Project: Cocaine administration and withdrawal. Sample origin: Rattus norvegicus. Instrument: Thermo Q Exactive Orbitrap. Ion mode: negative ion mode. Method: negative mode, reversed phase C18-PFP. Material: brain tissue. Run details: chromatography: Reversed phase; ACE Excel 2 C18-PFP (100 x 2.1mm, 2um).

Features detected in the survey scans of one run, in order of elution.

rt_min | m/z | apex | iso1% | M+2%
5.71 | 245.3 | 2.2e4 | 26 | -
5.71 | 642.3 | 1.1e4 | - | -
5.71 | 707.4 | 1.0e4 | - | -
5.71 | 693.3 | 1.0e4 | - | -
5.71 | 937.5 | 9.6e3 | - | -
5.71 | 270.3 | 6.2e3 | - | -
5.71 | 682.8 | 6.1e3 | - | -
5.71 | 211.1 | 6.1e3 | - | -
5.71 | 908.7 | 5.5e3 | - | -
5.71 | 584.0 | 3.0e4 | - | -
5.71 | 375.5 | 2.3e4 | - | -
5.71 | 686.4 | 1.1e4 | - | -
5.71 | 439.4 | 1.1e4 | - | -
5.71 | 546.3 | 9.2e3 | - | -
5.71 | 705.5 | 9.0e3 | - | -
5.71 | 151.1 | 6.2e3 | - | -
5.72 | 543.3 | 3.0e4 | - | -
5.72 | 536.4 | 1.8e4 | - | -
5.72 | 500.3 | 1.8e4 | - | -
5.72 | 835.6 | 1.7e4 | - | -
5.72 | 368.7 | 1.6e4 | - | -
5.72 | 690.4 | 1.3e4 | - | -
5.72 | 809.2 | 1.2e4 | - | -
5.72 | 644.5 | 1.1e4 | - | -
5.72 | 829.0 | 8.0e3 | - | -
5.72 | 652.6 | 7.5e3 | 57 | -
5.72 | 449.4 | 7.0e3 | - | -
5.72 | 352.3 | 6.4e3 | - | -
5.72 | 423.5 | 6.2e3 | - | -
5.72 | 155.2 | 5.6e3 | - | -
5.73 | 335.4 | 4.1e4 | - | -
5.73 | 349.1 | 3.4e4 | - | -
5.73 | 576.0 | 3.2e4 | - | -
5.73 | 336.4 | 2.5e4 | - | -
5.73 | 293.3 | 1.1e4 | - | -
5.73 | 319.5 | 7.6e3 | - | -
5.73 | 617.3 | 4.1e4 | - | -
5.73 | 348.8 | 3.2e4 | - | -
5.73 | 544.0 | 1.8e4 | - | -
5.73 | 759.0 | 1.6e4 | - | -
5.73 | 569.1 | 1.1e4 | - | -
5.73 | 608.8 | 8.4e3 | - | -
5.73 | 711.5 | 8.1e3 | - | -
5.73 | 275.3 | 8.1e3 | - | -
5.73 | 521.5 | 5.5e3 | - | -
5.74 | 588.4 | 3.1e4 | 33 | -
5.74 | 710.8 | 2.9e4 | 48 | -
5.74 | 447.4 | 2.5e4 | - | -
5.74 | 731.3 | 2.2e4 | - | -
5.74 | 577.5 | 1.8e4 | - | -
5.74 | 773.5 | 1.8e4 | - | -
5.74 | 574.0 | 1.8e4 | - | -
5.74 | 687.5 | 1.5e4 | - | -
5.74 | 257.3 | 1.4e4 | - | -
5.74 | 343.3 | 1.2e4 | - | -
5.74 | 457.4 | 1.1e4 | - | -
5.74 | 498.4 | 1.1e4 | - | -
5.74 | 892.0 | 1.0e4 | - | -
5.74 | 733.5 | 7.6e3 | - | -
5.74 | 840.5 | 7.0e3 | - | -
5.75 | 997.5 | 3.8e4 | 39 | -
5.75 | 664.8 | 3.7e4 | 51 | -
5.75 | 496.3 | 3.0e4 | 33 | -
5.75 | 583.8 | 1.9e4 | - | -
5.75 | 952.4 | 1.7e4 | - | -
5.75 | 837.6 | 1.6e4 | - | -
5.75 | 607.3 | 1.3e4 | - | -
5.75 | 822.5 | 1.2e4 | - | -
5.75 | 658.7 | 9.9e3 | - | -
5.75 | 927.5 | 8.0e3 | - | -
5.75 | 425.5 | 5.4e3 | - | -
5.75 | 997.3 | 3.4e4 | 44 | -
5.75 | 466.4 | 2.9e4 | - | -
5.75 | 688.6 | 2.5e4 | - | -
5.75 | 523.4 | 1.2e4 | - | -
5.75 | 633.8 | 1.0e4 | - | -
5.75 | 638.4 | 9.7e3 | - | -
5.75 | 616.1 | 8.7e3 | - | -
5.75 | 676.7 | 6.6e3 | - | -
5.75 | 138.0 | 6.1e3 | - | -
5.75 | 308.3 | 5.9e3 | - | -
5.75 | 962.7 | 5.6e3 | - | -
5.76 | 663.8 | 5.1e4 | - | -
5.76 | 459.4 | 4.9e4 | 46 | -
5.76 | 601.9 | 3.2e4 | 34 | -
5.76 | 373.5 | 2.8e4 | - | -
5.76 | 623.0 | 1.8e4 | - | -
5.76 | 475.4 | 1.4e4 | - | -
5.76 | 965.9 | 1.2e4 | - | -
5.76 | 707.7 | 1.2e4 | - | -
5.76 | 808.6 | 1.0e4 | - | -
5.76 | 273.3 | 1.0e4 | - | -
5.76 | 538.5 | 8.9e3 | - | -
5.76 | 354.6 | 8.7e3 | - | -
5.76 | 845.4 | 8.7e3 | - | -
5.76 | 680.5 | 7.9e3 | - | -
5.76 | 991.0 | 7.6e3 | - | -
5.76 | 983.6 | 7.5e3 | - | -
5.76 | 987.1 | 6.2e3 | - | -
5.77 | 421.2 | 4.7e4 | 14 | -
5.77 | 91.0 | 4.5e4 | - | -
5.77 | 750.8 | 4.2e4 | 73 | -
5.77 | 329.3 | 3.6e4 | - | -
5.77 | 550.2 | 3.6e4 | 57 | -
5.77 | 416.8 | 3.5e4 | - | -
5.77 | 405.4 | 2.7e4 | - | -
5.77 | 693.4 | 2.5e4 | - | -
5.77 | 393.3 | 2.4e4 | - | -
5.77 | 674.6 | 2.4e4 | - | -
5.77 | 685.7 | 2.2e4 | - | -
5.77 | 893.6 | 1.7e4 | - | -
5.77 | 915.2 | 1.6e4 | - | -
5.77 | 265.2 | 1.3e4 | - | -
5.77 | 994.4 | 1.2e4 | - | -
5.77 | 622.7 | 1.1e4 | - | -
5.77 | 971.0 | 1.1e4 | - | -
5.77 | 414.5 | 1.1e4 | - | -
5.77 | 818.6 | 9.8e3 | - | -
5.77 | 813.6 | 9.2e3 | - | -
5.77 | 740.7 | 7.2e3 | - | -
5.77 | 229.3 | 6.8e3 | - | -
5.77 | 417.3 | 4.8e4 | - | -
5.77 | 499.2 | 3.6e4 | - | -
5.77 | 271.3 | 2.9e4 | - | -
5.77 | 387.2 | 2.5e4 | - | -
5.77 | 501.4 | 2.4e4 | - | -
5.77 | 789.2 | 2.3e4 | - | -
5.77 | 473.3 | 2.3e4 | 38 | -
5.77 | 453.2 | 2.2e4 | - | -
5.77 | 435.4 | 2.1e4 | - | -
5.77 | 719.6 | 2.1e4 | - | -
5.77 | 700.6 | 2.0e4 | 63 | -
5.77 | 650.7 | 1.9e4 | - | -
5.77 | 689.8 | 1.9e4 | - | -
5.77 | 401.3 | 1.9e4 | - | -
5.77 | 925.8 | 1.7e4 | - | -
5.77 | 411.4 | 1.6e4 | - | -
5.77 | 502.5 | 1.6e4 | - | -
5.77 | 519.6 | 1.5e4 | - | -
5.77 | 917.9 | 1.5e4 | - | -
5.77 | 95.0 | 1.3e4 | - | -
5.77 | 437.5 | 1.3e4 | - | -
5.77 | 682.4 | 1.3e4 | - | -
5.77 | 135.0 | 1.1e4 | - | -
5.77 | 306.4 | 1.0e4 | - | -
5.77 | 829.5 | 1.0e4 | - | -
5.77 | 756.6 | 9.8e3 | 65 | -
5.77 | 476.6 | 9.7e3 | - | -
5.77 | 105.1 | 8.2e3 | - | -
5.77 | 137.1 | 6.5e3 | - | -
5.77 | 131.0 | 6.4e3 | - | -
5.77 | 181.1 | 6.3e3 | - | -
5.77 | 722.5 | 5.5e3 | - | -
5.78 | 894.5 | 4.6e4 | - | -
5.78 | 673.7 | 3.3e4 | - | -
5.78 | 404.4 | 2.4e4 | - | -
5.78 | 707.0 | 2.3e4 | 35 | -
5.78 | 324.5 | 2.2e4 | - | -
5.78 | 410.5 | 1.9e4 | - | -
5.78 | 728.7 | 1.7e4 | - | -
5.78 | 313.4 | 1.6e4 | - | -
5.78 | 536.7 | 1.4e4 | - | -
5.78 | 943.8 | 1.4e4 | - | -
5.78 | 487.7 | 1.3e4 | - | -
5.78 | 941.7 | 1.3e4 | - | -
5.78 | 233.2 | 1.2e4 | - | -
5.78 | 755.6 | 8.7e3 | - | -
5.78 | 748.5 | 8.5e3 | - | -
5.78 | 951.6 | 8.3e3 | - | -
5.78 | 109.0 | 8.3e3 | - | -
5.78 | 189.2 | 8.2e3 | - | -
5.78 | 671.5 | 7.4e3 | - | -
5.78 | 984.7 | 7.2e3 | - | -
5.78 | 922.4 | 7.1e3 | - | -
5.78 | 321.2 | 6.9e3 | - | -
5.79 | 323.4 | 4.5e4 | - | -
5.79 | 900.2 | 4.1e4 | - | -
5.79 | 662.7 | 2.8e4 | - | -
5.79 | 978.0 | 2.4e4 | - | -
5.79 | 850.3 | 2.1e4 | 80 | -
5.79 | 870.0 | 2.0e4 | - | -
5.79 | 643.6 | 1.7e4 | - | -
5.79 | 821.4 | 1.7e4 | - | -
5.79 | 357.2 | 1.6e4 | - | -
5.79 | 944.6 | 1.6e4 | - | -
5.79 | 415.4 | 1.5e4 | - | -
5.79 | 85.0 | 1.3e4 | - | -
5.79 | 940.4 | 1.2e4 | - | -
5.79 | 774.7 | 9.9e3 | 75 | -
5.79 | 183.2 | 9.1e3 | - | -
5.79 | 516.5 | 8.6e3 | - | -
5.79 | 806.2 | 8.0e3 | - | -
5.79 | 949.0 | 7.7e3 | - | -
5.79 | 917.3 | 1.7e4 | - | -
5.79 | 796.1 | 1.5e4 | - | -
5.79 | 353.1 | 1.5e4 | - | -
5.79 | 682.6 | 1.2e4 | - | -
5.79 | 651.6 | 1.2e4 | - | -
5.79 | 742.8 | 1.1e4 | - | -
5.79 | 713.9 | 8.0e3 | - | -
